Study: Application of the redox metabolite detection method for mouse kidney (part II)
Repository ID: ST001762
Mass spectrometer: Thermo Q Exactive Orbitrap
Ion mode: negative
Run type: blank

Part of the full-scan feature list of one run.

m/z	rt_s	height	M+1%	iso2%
299.186	12	1.4e5	-	-
266.103	12	1.3e5	-	-
280.236	12	1.3e5	-	-
305.082	12	1.3e5	-	-
335.017	12	1.3e5	-	-
327.217	12	1.3e5	-	-
130.931	14	4.3e5	-	-
308.048	14	4.1e5	-	-
293.176	14	3.8e5	-	-
323.113	14	3.4e5	-	-
128.035	14	3.4e5	-	-
181.014	14	3.4e5	-	-
172.061	14	3.3e5	-	-
293.150	14	3.2e5	-	-
169.123	14	3.0e5	-	-
197.082	14	2.8e5	-	-
194.082	14	2.6e5	-	-
88.040	14	2.6e5	-	-
237.140	14	2.5e5	-	-
175.061	14	2.5e5	-	-
300.158	14	2.4e5	-	-
132.030	14	2.4e5	-	-
371.066	14	2.3e5	-	-
252.616	14	2.3e5	-	-
223.028	14	2.2e5	-	-
331.000	14	2.2e5	-	-
305.170	14	1.9e5	-	-
242.872	14	1.6e5	-	-
276.132	14	1.6e5	-	-
387.165	14	1.6e5	-	-
155.010	14	1.6e5	-	-
312.855	14	1.6e5	-	-
316.155	14	1.5e5	-	-
116.035	14	1.5e5	-	-
399.204	14	1.4e5	-	-
247.120	14	1.4e5	-	-
340.176	14	1.4e5	-	-
163.040	14	1.4e5	-	-
313.078	14	1.4e5	-	-
285.134	14	1.3e5	-	-
